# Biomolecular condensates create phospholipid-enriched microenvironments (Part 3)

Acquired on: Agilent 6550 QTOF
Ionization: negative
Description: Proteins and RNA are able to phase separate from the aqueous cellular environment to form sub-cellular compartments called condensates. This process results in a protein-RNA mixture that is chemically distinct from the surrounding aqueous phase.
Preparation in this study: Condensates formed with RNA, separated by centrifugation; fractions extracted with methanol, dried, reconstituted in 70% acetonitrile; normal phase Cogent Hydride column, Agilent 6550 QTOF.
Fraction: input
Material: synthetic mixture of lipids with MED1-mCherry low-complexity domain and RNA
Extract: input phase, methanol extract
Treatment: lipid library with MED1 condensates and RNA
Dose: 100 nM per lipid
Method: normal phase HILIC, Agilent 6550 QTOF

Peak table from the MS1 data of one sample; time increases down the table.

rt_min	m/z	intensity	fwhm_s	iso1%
18.20	249.149	1.4e4	101	-
18.20	422.994	1.3e4	69	-
18.20	307.027	8.9e3	55	-
18.20	653.405	6.1e3	20	-
18.21	61.018	1.9e4	116	-
18.23	522.951	8.7e3	63	-
18.23	225.024	8.2e3	70	-
18.25	254.961	4.1e4	138	14
18.26	181.087	8.4e3	97	-
18.30	258.989	1.3e4	96	-
18.30	375.179	8.5e3	93	-
18.30	369.192	7.1e3	46	-
18.31	44.997	1.9e4	108	-
18.35	183.064	1.2e4	91	-
18.36	349.063	3.7e4	140	-
18.36	183.033	7.5e3	60	-
18.39	110.994	1.5e4	108	-
18.41	280.963	6.5e3	9	-
18.45	251.129	4.1e4	174	-
18.48	142.996	7.7e3	29	-
18.50	201.990	1.4e4	105	-
18.50	267.086	1.3e4	105	-
18.50	255.963	6.2e3	30	-
18.50	500.915	4.9e3	8	-
18.53	120.977	9.9e3	57	-
18.53	208.142	7.2e3	24	-
18.54	234.158	3.5e4	157	-
18.54	241.109	1.9e4	8	-
18.58	227.202	1.7e4	110	-
18.59	396.930	1.6e4	98	-
18.59	280.964	5.7e3	12	-
18.61	265.144	1.7e4	112	-
18.61	237.147	8.4e3	98	-
18.61	143.108	7.6e3	96	-
18.61	328.944	5.6e3	7	-
18.63	199.170	1.3e4	106	-
18.63	167.071	7.7e3	42	-
18.63	151.077	6.5e3	13	-
18.64	211.134	2.1e4	117	-
18.64	327.947	8.0e3	23	-
18.64	249.972	6.8e3	23	-
18.64	227.040	6.7e3	48	-
18.64	300.968	5.6e3	18	-
18.66	207.139	3.7e4	159	-
18.66	391.908	8.8e3	18	-
18.66	124.012	4.9e3	6	-
18.68	314.928	3.0e4	136	31
18.68	144.993	1.6e4	102	-
18.68	167.020	1.3e4	108	-
18.68	368.962	1.3e4	17	-
18.68	256.236	1.0e4	100	-
18.68	300.928	6.2e3	10	-
18.68	169.964	5.4e3	18	-
18.69	162.983	1.7e4	108	-
18.69	42.999	1.6e4	112	-
18.69	980.016	1.3e4	107	-
18.69	250.148	7.2e3	41	-
18.69	276.168	5.7e3	8	-
18.71	251.093	2.9e4	115	-
18.71	288.909	1.2e4	19	-
18.71	72.993	7.1e3	23	-
18.71	235.134	6.3e3	22	-
18.71	372.867	6.1e3	16	-
18.73	313.931	2.9e4	21	-
18.73	244.984	2.1e4	120	-
18.73	354.945	1.7e4	22	-
18.73	171.102	1.2e4	34	-
18.73	415.109	1.1e4	29	-
18.73	213.186	8.9e3	101	-
18.73	423.001	6.9e3	13	-
18.74	242.148	2.7e4	119	-
18.74	235.954	2.4e4	25	-
18.74	118.993	1.1e4	103	-
18.74	170.018	1.0e4	104	-
18.74	294.981	8.6e3	54	-
18.74	156.946	8.6e3	47	-
18.74	364.890	7.1e3	15	-
18.74	254.148	5.1e3	8	-
18.76	286.912	2.5e4	20	-
18.76	367.212	1.7e4	107	-
18.76	255.161	1.3e4	103	-
18.76	197.155	1.1e4	101	-
18.76	159.066	9.2e3	32	-
18.76	430.835	8.0e3	22	-
18.76	545.117	7.9e3	17	-
18.76	211.974	7.7e3	19	-
18.76	499.151	7.6e3	16	-
18.76	373.062	7.5e3	21	-
18.76	319.022	5.5e3	7	-
18.76	192.991	5.3e3	11	-
18.78	168.989	1.7e4	113	-
18.78	257.139	1.3e4	31	-
18.78	498.153	1.3e4	24	-
18.78	195.066	1.0e4	102	-
18.78	437.023	8.6e3	21	-
18.78	180.991	7.5e3	12	-
18.78	297.280	7.4e3	22	-
18.78	239.092	7.2e3	10	-
18.78	234.005	6.1e3	11	-
18.78	183.003	4.9e3	17	-
18.78	225.018	4.3e3	6	-
18.79	276.969	3.8e4	21	-
18.79	131.035	3.4e4	142	-
18.79	269.139	2.3e4	117	-
18.79	281.103	2.2e4	120	-
18.79	481.156	1.6e4	25	34
18.79	129.056	1.5e4	106	-
18.79	194.989	1.5e4	104	-
18.79	202.988	1.2e4	104	-
18.79	277.145	1.1e4	48	-
18.79	351.220	8.8e3	37	-
18.79	115.076	8.5e3	31	-
18.79	324.920	7.6e3	23	-
18.79	182.965	7.0e3	18	-
18.79	157.088	6.3e3	27	-
18.79	42.001	5.7e3	12	-
18.79	575.128	5.6e3	10	-
18.79	178.997	5.2e3	12	-
18.79	287.911	5.1e3	6	-
18.81	241.109	2.1e4	19	-
18.81	485.136	1.8e4	22	-
18.81	136.992	1.8e4	117	-
18.81	73.029	1.6e4	29	-
18.81	222.954	1.5e4	16	-
18.81	241.217	1.4e4	108	-
18.81	137.992	1.4e4	108	-
18.81	199.134	1.1e4	101	-
18.81	130.994	9.6e3	41	-
18.81	306.908	8.7e3	26	-
18.81	120.960	7.1e3	26	-
18.81	151.077	6.3e3	7	-
18.81	371.868	6.3e3	18	-
18.81	252.097	4.6e3	14	-
18.82	359.046	3.0e4	25	23
18.82	246.994	2.7e4	117	18
18.82	561.112	1.8e4	20	37
18.82	227.092	1.4e4	22	-
18.82	155.948	1.3e4	73	-
18.82	328.084	1.2e4	105	-
18.82	137.027	7.9e3	93	-
18.82	134.993	6.3e3	16	-
18.82	543.101	6.1e3	8	-
18.82	179.071	5.8e3	16	-
18.82	213.113	5.8e3	10	-
18.82	281.138	5.4e3	18	-
18.82	255.124	5.3e3	17	-
18.82	293.945	5.1e3	7	-
18.84	188.973	4.4e4	141	-
18.84	210.932	2.9e4	19	-
18.84	237.113	2.6e4	47	-
18.84	306.962	1.1e4	60	-
18.84	272.884	1.1e4	23	-
18.84	455.002	8.5e3	14	-
18.84	209.934	8.4e3	14	-
18.84	75.009	8.0e3	20	-
18.84	197.081	7.9e3	40	-
18.84	316.938	7.7e3	15	-
18.84	236.105	7.6e3	19	-
18.84	235.005	7.4e3	20	-
18.84	325.198	7.3e3	14	-
18.84	224.948	6.3e3	13	-
18.84	211.098	6.1e3	17	-
18.84	270.142	4.9e3	7	-
18.84	120.036	4.8e3	11	-
18.86	370.868	2.3e4	47	-
18.86	109.997	1.6e4	108	-
18.86	247.941	1.3e4	36	-
18.86	227.129	1.3e4	104	-
18.86	152.007	1.1e4	105	-
18.86	186.085	1.0e4	33	-
18.86	297.170	8.6e3	37	-
18.86	170.990	8.3e3	16	-
18.86	347.066	7.3e3	16	-
18.86	117.928	6.8e3	13	-
18.86	185.155	6.3e3	28	-
18.86	346.036	6.1e3	9	-
18.86	254.909	5.6e3	19	-
18.86	230.989	4.9e3	22	-
18.86	341.096	4.7e3	6	-
18.88	293.891	1.3e4	28	-
18.88	269.248	1.3e4	107	-
18.88	199.098	1.3e4	103	-
18.88	143.072	8.4e3	29	-
18.88	379.252	7.6e3	22	-
18.88	214.969	7.2e3	25	-
18.88	154.063	6.4e3	20	-
18.88	199.009	5.7e3	22	-
18.88	261.010	5.4e3	19	-
18.89	277.181	3.9e4	165	23
18.89	153.056	1.8e4	40	-
18.89	121.031	1.7e4	115	-
18.89	311.902	1.1e4	28	-
18.89	129.019	9.0e3	28	-
18.89	308.192	8.3e3	48	-
18.89	283.154	8.2e3	98	-
18.89	284.268	7.4e3	37	-
18.89	474.849	6.9e3	14	-
18.89	365.930	6.8e3	16	-
18.89	403.178	6.6e3	14	-
18.89	493.078	6.3e3	10	-
18.89	363.933	5.8e3	7	-
18.91	324.190	1.9e4	68	-
18.91	272.088	1.5e4	19	-
18.91	340.926	8.2e3	33	-
18.91	249.185	7.6e3	23	-
18.91	132.032	7.1e3	8	-
18.91	326.030	6.6e3	14	-
18.91	270.991	6.5e3	9	-
18.93	127.076	3.8e4	40	-
18.93	453.998	3.2e4	46	-
18.93	234.922	2.4e4	64	-
18.93	119.035	2.0e4	120	-
18.93	260.956	1.6e4	105	-
18.93	220.991	1.6e4	110	-
18.93	279.196	1.3e4	46	-
18.93	339.182	1.2e4	55	-
18.93	157.124	1.1e4	102	-
18.93	379.908	7.1e3	7	-
18.93	269.103	7.0e3	20	-
18.94	325.168	1.8e4	32	-
18.94	295.156	1.2e4	108	-
18.96	172.070	3.0e4	29	-
18.96	275.165	2.2e4	120	-
18.96	156.029	1.6e4	44	-
18.96	406.161	1.4e4	14	-
18.96	170.082	1.3e4	20	-
18.96	312.900	1.0e4	25	-
18.97	294.179	4.1e4	70	-
18.97	320.118	3.6e4	45	-
18.97	307.191	3.1e4	141	-
18.99	90.986	1.8e4	109	-
18.99	247.170	1.2e4	105	-
19.02	419.174	2.1e4	29	-
19.04	346.000	2.1e4	22	-
19.04	311.176	1.8e4	32	-
19.04	304.115	1.7e4	18	-
19.06	340.000	3.7e4	53	-
19.06	215.068	2.1e4	31	-
19.07	314.068	4.3e4	189	-
19.21	261.073	2.6e4	39	-
19.42	308.107	2.3e4	31	-
19.47	145.540	4.2e4	152	-
19.59	308.107	2.4e4	9	-
19.69	207.139	2.7e4	12	-
19.80	290.949	2.5e4	8	-
19.95	288.950	3.2e4	200	-
20.00	289.269	4.1e4	32	-
20.08	369.060	3.7e4	144	-
20.18	251.129	2.4e4	15	-
20.61	273.937	2.3e4	9	-
20.63	453.998	2.3e4	11	-
20.70	76.970	2.7e4	41	-
20.76	491.045	2.7e4	80	-
20.79	473.034	3.3e4	151	-
20.91	251.129	2.2e4	7	-
21.04	356.007	2.9e4	95	-
21.04	123.013	2.5e4	23	-
21.09	232.979	2.6e4	156	-
21.31	76.970	2.5e4	131	-
21.32	289.270	3.5e4	10	-
21.46	123.012	2.4e4	134	-
21.55	294.179	2.3e4	15	-
21.67	365.930	2.0e4	9	-
21.90	369.060	2.1e4	13	-
22.28	187.974	1.9e4	6	-
22.36	289.269	2.1e4	5	-
22.36	136.992	1.7e4	46	-
22.50	187.974	2.3e4	45	-
22.51	168.965	2.1e4	62	-
22.53	289.951	1.6e4	7	-
22.56	274.076	1.6e4	15	-
22.61	353.909	1.6e4	26	-
22.66	289.951	1.5e4	17	-
22.70	324.190	1.5e4	11	-
22.73	304.927	1.4e4	9	-
22.73	456.887	1.3e4	6	-
22.76	275.935	2.1e4	53	-
22.76	664.837	1.3e4	8	-
22.78	591.851	1.5e4	7	-
22.80	665.834	2.6e4	72	-
22.80	275.165	1.4e4	9	-
22.80	253.144	1.3e4	10	-
22.81	290.948	4.0e4	240	-
22.81	294.890	2.0e4	73	-
22.81	366.927	1.9e4	52	-
22.81	694.826	1.6e4	13	-
22.83	247.940	2.5e4	87	-
22.83	378.943	1.8e4	37	-
22.84	273.937	3.9e4	187	-
22.84	442.871	3.4e4	132	-
22.86	234.923	3.9e4	250	-
22.86	453.892	2.3e4	64	-
22.88	376.909	1.7e4	34	-
22.89	361.898	2.1e4	56	-
22.91	396.866	3.7e4	164	-
22.91	543.850	3.7e4	135	-
22.91	363.933	2.8e4	104	-
22.91	500.886	1.9e4	49	-
22.91	312.902	1.8e4	37	-
22.93	362.895	4.1e4	150	-
22.93	198.955	4.0e4	388	-
22.93	365.930	2.9e4	101	-
22.93	648.822	2.4e4	64	-
22.93	690.833	2.0e4	41	-
22.93	248.938	1.9e4	60	-
22.93	306.961	1.5e4	18	-
22.94	693.828	2.6e4	66	63
22.94	499.894	2.5e4	70	-
22.94	330.919	2.5e4	98	-
22.94	407.940	2.2e4	49	-
22.94	796.802	2.0e4	49	-
22.96	666.831	3.0e4	91	-
22.96	311.902	2.0e4	53	-
22.96	546.847	1.5e4	23	-
22.98	647.825	2.2e4	55	-
22.98	795.804	2.1e4	48	-
22.98	563.857	2.0e4	49	-
22.99	497.898	4.3e4	114	-
22.99	692.828	4.3e4	119	-
22.99	691.830	4.1e4	125	-
22.99	260.956	2.9e4	133	-
22.99	275.165	1.6e4	5	-
23.01	590.852	3.2e4	94	-
23.01	293.891	2.6e4	113	-
23.01	667.831	1.6e4	23	-
23.03	396.919	3.6e4	133	-
23.03	605.860	1.8e4	32	-
23.04	405.158	4.0e4	172	-
23.04	301.932	3.8e4	157	-
23.04	453.998	3.5e4	173	-
23.04	561.860	3.4e4	123	-
23.04	602.868	2.7e4	69	-
23.06	601.871	2.3e4	55	-
23.06	455.889	1.9e4	41	-
23.06	438.928	1.7e4	31	-
23.08	586.859	3.1e4	103	-
23.08	378.913	2.9e4	102	-
23.11	315.948	2.9e4	141	-
23.13	424.912	2.8e4	85	-
23.13	330.959	1.9e4	43	-
23.14	274.934	3.1e4	130	-
23.14	285.987	3.1e4	117	-
23.14	423.916	1.8e4	33	-
23.14	378.943	1.8e4	4	-
23.18	285.989	3.1e4	58	-
23.19	381.977	2.2e4	46	-
23.19	303.929	2.2e4	63	-
23.23	406.902	2.1e4	51	-
23.29	486.053	2.1e4	86	-
23.31	313.055	2.4e4	38	-
23.31	329.030	2.4e4	16	-
23.44	320.118	3.2e4	155	-
23.49	303.188	2.7e4	6	-
23.52	488.052	2.2e4	89	-
23.57	303.193	2.8e4	10	-
23.64	212.971	3.8e4	403	-
23.64	261.109	3.0e4	147	-
23.66	303.187	2.7e4	8	-
23.75	612.208	2.6e4	91	-
23.89	274.076	2.0e4	18	-
24.20	274.076	1.6e4	14	-
24.22	387.024	1.7e4	28	-
24.22	195.906	1.6e4	9	-
24.23	123.012	1.8e4	21	-
24.25	172.070	1.6e4	10	-
24.28	226.988	1.6e4	43	-
24.28	76.970	1.6e4	17	-
24.30	145.039	2.5e4	73	-
24.37	253.144	1.8e4	19	-
24.37	265.144	1.5e4	7	-
24.48	137.992	1.7e4	35	-
24.50	262.069	2.7e4	99	-
24.52	103.004	1.7e4	19	-
24.53	289.260	1.7e4	13	-
24.57	247.094	3.9e4	95	-
24.60	123.012	1.6e4	23	-
24.65	294.091	2.8e4	83	-
24.70	373.009	1.7e4	70	-
24.85	289.261	1.8e4	9	-
25.11	391.008	2.0e4	51	-
25.11	120.977	1.4e4	33	-
25.14	167.019	1.6e4	41	-
25.18	349.063	2.0e4	60	-
25.18	256.978	1.3e4	27	-
25.19	226.991	1.4e4	48	-
25.29	152.007	2.1e4	81	-
25.36	335.047	3.0e4	96	-
25.39	357.028	1.4e4	29	-
25.39	300.986	9.3e3	21	-
25.43	123.012	8.6e3	14	-
25.44	387.022	1.0e4	10	-
25.44	261.109	7.1e3	12	-
25.46	164.984	4.0e4	61	-
25.46	134.993	1.0e4	19	-
25.46	286.970	8.8e3	13	-
25.49	163.988	2.0e4	41	-
25.49	178.003	1.8e4	38	-
25.49	685.117	6.9e3	10	-
25.51	269.999	6.3e3	8	-
25.54	663.134	9.7e3	17	-
